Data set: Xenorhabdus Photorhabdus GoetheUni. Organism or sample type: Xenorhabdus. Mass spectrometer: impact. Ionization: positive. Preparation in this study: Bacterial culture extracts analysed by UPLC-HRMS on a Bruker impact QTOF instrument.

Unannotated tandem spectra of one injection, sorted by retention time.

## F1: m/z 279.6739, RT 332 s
95.084 10
97.063 2
97.099 4
101.106 10
102.090 2
107.084 5
109.099 4
111.088 2
112.074 2
121.100 3
129.101 100
130.085 9
130.104 7
135.115 2
139.085 2
146.128 3
147.112 10
149.131 2
171.112 2
205.133 4
216.134 4
222.160 5
223.145 2
240.170 5
257.197 20
258.181 2
258.199 2
275.208 9

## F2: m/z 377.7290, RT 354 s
96.079 14
101.069 13
129.101 56
130.064 38
130.085 32
132.080 17
141.100 13
147.111 59
159.091 79
169.132 14
170.060 16
187.087 13
197.128 39
229.154 50
263.138 33
269.140 27
270.124 39
287.150 14
288.171 23
296.196 69
297.134 17
298.122 13
316.163 12
333.191 80
334.196 14
361.321 33
371.706 100
372.206 46

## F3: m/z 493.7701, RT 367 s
116.069 100
129.101 10
136.074 7
183.149 9
221.189 16
229.152 9
235.144 11
250.216 6
260.183 5
263.140 11
268.225 7
316.224 17
316.726 8
326.207 5
330.222 14
330.723 10
332.188 10
337.224 7
350.199 15
360.192 5
365.217 8
367.142 5
378.749 5
421.292 6
435.291 9
435.791 9
436.294 8
491.309 6

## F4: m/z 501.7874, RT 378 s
116.069 24
120.078 9
129.102 8
136.074 22
155.082 12
171.148 7
185.166 26
213.159 38
217.132 13
229.154 100
230.159 16
235.120 11
244.129 13
244.165 10
245.128 13
261.123 9
263.139 9
282.243 15
286.175 18
337.222 6
376.222 13
383.228 50
384.232 11
395.708 10
399.201 15
436.232 8
473.274 11
501.786 13

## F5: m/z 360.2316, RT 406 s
95.083 28
96.079 16
97.063 10
105.066 6
110.070 8
112.075 8
120.080 9
121.064 16
122.094 7
124.074 19
126.090 6
128.069 9
129.101 100
130.085 8
130.102 6
140.142 15
142.018 30
144.080 15
154.160 6
156.101 9
172.984 8
190.054 7
198.149 9
205.131 6
221.190 41
250.210 8
253.226 9
257.197 9

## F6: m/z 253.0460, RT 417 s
95.084 7
96.079 9
100.950 3
105.067 4
106.064 3
108.079 3
110.095 4
117.977 5
120.080 3
122.095 23
123.101 3
124.111 100
125.114 5
130.064 4
134.094 3
137.096 7
143.956 9
154.972 3
156.965 3
169.973 7
170.969 10
182.968 12
196.984 5
197.991 8
206.190 3
232.206 6
234.221 17
235.205 9

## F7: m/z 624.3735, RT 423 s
96.079 29
110.069 14
116.069 32
124.074 20
127.049 13
129.101 22
133.084 14
155.117 13
183.151 13
212.104 14
217.135 22
229.154 54
230.115 19
230.156 14
245.128 17
247.144 24
252.233 13
254.247 17
263.139 15
268.203 17
268.228 27
282.241 15
296.198 18
326.206 100
327.213 36
359.160 19
360.186 14
404.249 14

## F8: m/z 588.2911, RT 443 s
96.079 4
112.074 9
116.069 2
122.058 4
124.074 22
129.102 4
130.085 11
133.083 2
140.070 3
141.102 2
156.101 100
157.105 8
201.089 4
215.106 5
232.134 5
233.116 2
250.144 5
268.226 2
279.134 2
343.202 3
368.338 2
371.194 3
389.206 30
390.208 6
415.182 2
433.196 16
434.201 3
588.291 14

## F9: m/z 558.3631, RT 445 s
96.079 17
110.069 22
122.094 11
129.101 100
130.064 13
133.084 16
136.074 13
159.090 17
171.149 19
195.136 41
197.165 32
199.143 22
221.190 13
233.188 14
247.143 65
268.225 14
304.132 14
328.200 19
342.216 22
346.211 34
360.226 36
361.231 11
445.281 18
459.295 45
460.298 20
530.368 21
542.321 12
558.364 62

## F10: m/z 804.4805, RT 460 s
124.074 3
129.101 4
133.084 3
140.106 4
142.090 3
168.103 4
239.139 10
240.140 3
268.228 3
269.235 3
284.066 3
310.213 6
311.215 4
338.208 15
340.209 2
357.216 4
358.216 4
360.193 3
426.284 2
446.308 6
451.290 13
452.294 8
453.299 3
564.385 4
705.413 13
706.414 4
755.391 2
804.482 100

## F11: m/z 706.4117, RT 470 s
102.065 6
110.070 8
124.076 12
128.070 7
129.101 12
133.084 19
144.079 15
146.092 6
221.190 6
230.114 7
235.206 26
236.209 12
264.232 8
265.234 8
267.251 7
268.229 11
282.243 43
283.246 13
284.252 9
314.269 21
323.194 14
325.197 30
405.202 34
406.207 17
408.225 8
449.242 7
704.399 13
706.411 100

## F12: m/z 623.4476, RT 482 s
102.066 17
109.075 10
124.078 15
129.101 24
131.087 8
133.085 45
144.076 8
146.093 14
153.099 13
177.111 12
185.166 22
197.165 30
199.144 29
213.158 34
284.235 13
294.218 24
298.212 9
312.228 88
313.228 12
383.301 10
397.316 8
411.296 47
412.299 11
425.313 32
496.385 10
510.368 14
524.382 28
623.448 100

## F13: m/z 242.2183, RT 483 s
95.083 32
96.077 8
98.059 7
103.053 7
105.067 16
108.078 6
109.100 10
117.056 8
120.079 24
127.055 6
130.064 53
135.102 6
143.071 8
143.122 7
144.079 100
145.084 9
146.095 17
154.073 10
156.061 6
169.077 6
184.087 6
186.126 6
196.124 6
198.125 9
206.191 9
214.999 7
224.145 6
240.230 32

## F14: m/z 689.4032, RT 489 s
129.101 42
133.085 27
185.166 13
197.165 29
203.122 12
213.159 12
231.116 22
247.144 34
268.227 18
330.185 16
346.214 17
360.175 13
360.229 29
376.223 17
378.186 29
415.274 11
443.270 17
459.295 22
475.293 15
477.253 22
491.265 16
562.345 16
588.377 12
590.338 30
591.342 9
661.412 17
687.443 37
689.405 100

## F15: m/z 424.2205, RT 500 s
95.048 14
95.084 24
96.079 75
97.098 17
99.077 16
116.068 41
122.094 46
124.075 70
129.100 82
130.086 18
134.094 21
141.099 26
143.026 18
143.070 17
144.081 30
149.023 24
221.188 37
244.165 24
250.217 41
253.194 17
257.197 27
268.227 46
296.169 15
314.136 19
333.703 15
389.310 14
422.280 69
424.220 100

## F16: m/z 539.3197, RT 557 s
171.148 1
199.144 2
213.159 5
227.175 4
268.227 3
310.180 6
310.683 3
312.228 4
326.244 3
327.246 1
340.259 2
366.206 100
366.708 40
367.209 11
367.710 2
368.203 3
375.212 1
397.315 2
411.330 1
425.312 6
426.316 1
439.328 4
510.401 2
511.401 1
539.318 3

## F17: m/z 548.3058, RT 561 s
102.065 3
124.078 3
133.084 6
250.216 11
262.139 6
263.139 3
268.226 15
318.166 20
318.669 11
319.167 9
320.163 4
328.173 5
373.194 7
373.694 6
374.192 100
374.694 51
375.193 56
375.693 21
376.191 16
376.692 9
377.193 4
384.198 26
384.700 12
385.197 16
385.699 6
386.197 3
544.345 15
545.348 8

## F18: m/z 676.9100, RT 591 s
133.084 19
140.106 32
156.099 10
168.102 58
239.139 90
240.142 7
255.135 14
269.113 20
310.212 45
326.206 7
338.206 100
339.210 26
340.210 9
354.202 12
368.181 12
394.208 13
408.224 11
451.292 38
452.294 9
503.304 8
665.924 24
666.420 29
666.924 7
672.449 7
672.901 46
673.400 47
673.903 26
676.910 23

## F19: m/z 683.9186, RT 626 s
140.106 3
168.100 7
198.076 3
215.140 1
239.139 8
240.141 2
268.229 2
269.113 6
286.174 2
310.212 2
338.206 9
355.197 2
360.193 3
368.180 7
386.696 1
451.294 2
452.286 1
481.263 1
492.785 1
630.374 3
630.875 2
631.382 1
672.926 1
679.907 100
680.408 83
680.909 39
681.410 13
681.918 3

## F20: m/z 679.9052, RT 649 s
140.105 4
168.102 6
211.143 1
239.139 12
240.142 1
310.211 3
311.216 1
336.190 1
338.207 11
339.212 1
386.925 1
451.289 4
452.294 1
550.349 1
627.368 1
630.370 2
630.876 1
668.913 3
669.414 3
669.920 1
670.420 1
675.917 1
676.428 1
676.896 13
677.399 10
677.898 5
678.400 2
679.906 100

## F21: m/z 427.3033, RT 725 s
114.090 1
125.982 1
139.076 1
141.112 1
145.125 1
147.066 1
148.073 1
149.131 1
158.965 2
164.932 1
185.078 1
185.885 2
211.134 1
219.970 1
226.952 3
244.205 1
256.207 1
282.279 1
313.275 1
314.275 4
329.766 1
382.250 1
388.310 1
390.167 1
411.219 1
423.351 1
424.378 1
427.303 100

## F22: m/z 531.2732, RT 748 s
103.053 2
107.083 1
111.042 1
112.085 4
119.084 100
120.087 10
129.052 3
133.064 11
135.079 6
141.112 10
142.115 2
181.101 1
243.102 1
263.128 9
411.180 2
531.276 3

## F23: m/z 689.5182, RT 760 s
119.083 8
226.952 20
239.238 7
240.130 5
287.196 6
295.119 19
313.273 11
331.283 8
351.182 7
353.266 69
354.268 100
355.198 51
355.272 50
356.199 10
356.276 9
359.245 33
359.747 16
360.244 11
360.746 11
361.241 7
406.368 23
407.371 6
524.382 10
524.886 10
525.383 9
541.309 9
671.452 5
687.411 10

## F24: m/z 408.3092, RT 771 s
95.032 6
108.040 22
109.047 6
122.056 17
123.064 9
133.084 8
136.071 12
137.079 10
145.100 5
150.088 12
164.105 22
178.119 23
179.126 6
192.136 15
195.124 5
206.151 17
221.175 24
245.189 13
248.162 13
250.177 100
251.180 10
260.236 11
264.194 7
266.172 29
371.331 14
372.334 10
388.358 38
389.359 10

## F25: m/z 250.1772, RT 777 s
95.083 46
102.966 13
105.068 17
107.084 24
109.099 45
111.078 27
113.962 17
116.963 13
117.055 35
118.064 52
119.075 15
120.081 15
121.099 40
122.094 31
124.110 100
125.144 15
130.066 41
132.078 25
135.114 20
137.093 23
147.102 14
149.128 14
217.197 22
230.188 14
232.205 18
234.223 55
235.207 91
236.236 87

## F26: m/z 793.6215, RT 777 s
122.056 20
151.094 21
158.965 23
178.121 26
192.136 40
216.922 19
221.173 79
222.211 18
226.951 62
235.190 25
236.160 28
249.204 44
250.176 100
250.208 21
252.183 17
265.963 20
278.208 27
278.244 16
279.218 22
283.264 32
294.203 23
298.973 20
362.304 33
369.211 28
406.296 24
408.230 24
408.307 44
437.190 21

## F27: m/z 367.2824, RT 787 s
95.082 14
103.073 15
128.148 16
132.104 22
139.085 19
151.096 32
154.058 14
158.964 20
164.124 16
175.148 19
184.130 19
184.887 29
193.161 14
221.190 14
236.910 23
237.143 17
245.161 18
246.111 17
250.963 18
252.872 19
255.082 35
270.218 23
281.103 19
292.234 16
301.112 14
301.202 19
328.289 25
367.279 100

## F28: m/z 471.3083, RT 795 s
112.084 29
113.128 22
129.986 64
133.084 40
141.112 100
142.115 27
144.083 18
147.100 18
158.963 59
182.895 22
184.890 39
185.075 32
192.172 20
211.143 17
252.875 29
263.237 18
265.960 38
267.936 20
283.172 22
285.725 31
319.278 26
333.792 20
357.259 29
360.882 18
365.217 18
409.264 19
433.421 21
468.479 18

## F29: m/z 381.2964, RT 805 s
96.091 13
99.089 14
105.069 20
107.965 23
109.099 34
112.024 14
126.088 18
131.000 12
133.083 39
164.988 13
175.030 27
176.072 13
177.114 14
202.086 14
220.841 13
226.145 16
258.224 30
272.240 16
289.097 13
338.230 14
339.180 13
342.301 21
351.324 13
358.287 17
365.301 14
366.372 15
379.310 20
381.299 100

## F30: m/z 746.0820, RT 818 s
254.145 2
267.268 5
341.304 6
342.306 1
359.315 2
381.297 55
382.300 100
383.303 67
384.305 12
385.309 1
385.776 1
387.276 19
387.777 10
388.274 10
388.775 4
389.275 2
507.282 2
566.431 5
566.930 3
567.430 3
567.930 2

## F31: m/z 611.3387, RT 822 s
95.084 6
105.067 5
109.102 7
111.042 5
117.088 6
119.084 100
120.088 7
129.053 8
133.061 11
133.083 17
135.077 12
177.112 10
183.173 29
209.871 6
249.156 12
254.114 14
283.263 7
284.262 7
329.232 15
379.319 5
381.302 6
462.322 5
463.298 6
515.198 5
544.206 5
608.527 6
609.339 58
609.540 6

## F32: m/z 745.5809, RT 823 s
113.129 5
133.085 8
140.068 5
216.923 6
226.952 8
252.877 5
265.962 7
320.863 7
342.309 4
362.926 4
369.212 6
379.321 11
380.329 5
381.297 69
382.302 100
383.303 39
384.294 5
386.399 5
387.277 5
388.778 4
391.316 4
550.479 4
566.926 4
567.417 5
612.188 4
652.360 4
709.378 42
710.385 11

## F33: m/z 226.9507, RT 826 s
95.083 17
96.051 11
96.935 65
97.937 18
111.078 8
112.932 8
114.088 13
114.948 22
115.953 13
116.969 11
117.055 42
118.063 15
120.079 9
124.111 12
126.968 14
130.064 100
131.073 23
132.079 24
137.963 42
138.960 9
143.070 9
144.079 26
144.957 9
145.095 10
155.976 15
159.948 16
172.112 10
200.153 15

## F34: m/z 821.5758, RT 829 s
98.070 5
111.042 2
112.085 35
113.088 2
119.084 55
120.087 7
129.053 4
133.062 3
135.079 2
141.112 100
142.115 6
146.095 5
158.964 3
226.952 5
267.267 2
413.326 3
545.380 3
547.397 3
588.429 3
679.459 5
680.458 4
681.471 12
682.474 8
683.475 2
722.499 16
723.501 6
724.503 2
751.526 2

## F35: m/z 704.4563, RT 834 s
111.043 1
119.084 40
120.088 17
121.091 1
129.053 1
158.963 3
226.951 8
263.128 2
362.926 1
419.182 1
430.914 2
569.386 1
683.478 2
684.487 1
704.457 100

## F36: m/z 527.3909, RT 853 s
98.069 6
112.086 22
113.089 1
129.987 1
133.085 5
141.112 100
142.117 3
144.079 1
147.115 1
157.084 2
158.965 4
177.114 3
184.889 4
226.952 5
252.873 3
311.293 5
312.300 5
313.306 1
313.359 1
320.863 1
327.197 3
393.294 2
524.337 2
524.460 1
524.539 5
525.231 1
525.536 2
527.391 97

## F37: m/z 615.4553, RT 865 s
97.100 17
117.090 25
129.986 28
133.085 100
144.077 18
155.100 33
158.964 18
166.090 17
177.112 75
188.102 16
199.127 17
221.138 20
226.950 56
254.142 46
265.959 19
309.191 17
369.214 20
392.935 17
415.253 69
529.412 17
606.943 29
607.447 18
609.423 21
609.924 26
611.516 18
612.550 30
613.553 21
615.458 37

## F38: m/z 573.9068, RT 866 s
102.065 10
113.130 8
124.079 13
129.987 7
133.084 100
134.088 10
141.112 18
144.075 23
146.093 10
157.081 6
158.964 7
161.080 7
166.090 22
168.106 9
169.194 8
177.113 39
188.103 25
199.127 6
205.105 8
210.116 7
221.138 16
226.952 9
254.141 5
265.165 9
309.189 6
371.230 12
421.237 8
439.255 9

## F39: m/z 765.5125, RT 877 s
98.070 6
101.069 2
111.042 1
112.085 24
119.084 33
120.087 5
129.052 2
129.988 2
141.112 100
142.115 6
146.096 2
158.963 4
226.951 13
357.263 2
362.926 2
430.915 1
489.317 3
491.333 2
532.362 2
623.389 3
624.398 3
625.409 14
626.407 5
627.416 2
666.435 17
667.438 6
695.464 2
696.458 1

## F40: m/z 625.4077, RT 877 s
111.042 6
119.084 100
120.084 6
129.987 3
133.062 3
133.085 12
135.078 4
145.962 3
158.963 12
197.974 5
216.921 13
218.918 4
226.951 23
265.964 6
283.265 3
352.900 5
357.268 4
383.139 5
415.255 5
439.201 17
440.210 3
495.264 37
496.267 11
551.329 23
552.336 7
555.438 12
607.393 18
608.393 14

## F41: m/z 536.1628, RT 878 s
129.986 18
147.064 50
149.044 36
150.043 6
158.964 7
167.054 8
207.032 5
221.084 11
223.064 12
226.950 9
239.093 6
265.962 16
281.050 100
282.051 33
283.048 9
299.061 70
300.060 17
301.058 5
326.965 18
341.015 10
344.976 10
359.027 12
415.035 29
416.036 12
417.033 11
503.106 24
504.109 10
505.106 6

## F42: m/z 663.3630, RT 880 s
95.083 9
129.986 9
133.084 7
141.110 8
158.962 12
177.112 11
205.107 7
216.924 9
226.951 41
252.878 9
265.964 6
283.261 24
311.293 100
312.294 20
320.861 12
362.924 9
388.852 7
495.263 10
496.268 9
519.441 33
520.446 24
523.471 21
524.471 9
551.323 8
591.494 27
592.500 26
661.467 8
663.368 6

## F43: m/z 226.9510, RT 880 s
95.085 17
96.933 15
97.940 12
109.097 7
111.097 10
116.089 8
116.969 16
117.055 55
118.063 39
118.967 13
119.970 7
124.117 12
126.965 7
130.064 100
131.069 11
132.077 13
134.998 9
135.104 9
136.108 9
137.096 11
141.933 7
144.078 99
145.089 23
151.022 8
157.082 11
160.114 9
182.083 7
207.171 11

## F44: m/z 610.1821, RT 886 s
129.986 6
147.064 15
149.044 13
221.084 30
222.085 9
223.080 4
226.950 7
239.095 16
265.963 5
266.998 17
268.001 6
281.051 27
282.053 4
283.050 5
285.009 14
286.007 4
299.061 17
300.062 4
355.069 100
356.069 27
357.069 21
358.068 5
371.101 5
400.983 11
415.036 10
416.037 5
418.995 4
610.182 13

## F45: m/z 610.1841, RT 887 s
129.986 5
147.064 14
149.044 12
158.964 3
221.084 32
222.085 4
226.952 6
239.094 17
265.961 3
266.999 14
267.999 6
268.996 3
281.051 23
282.051 6
285.010 9
299.061 14
300.064 3
326.964 3
355.069 100
356.070 25
357.068 20
358.068 6
400.982 10
401.985 4
415.036 10
418.996 4
489.058 4
610.182 9
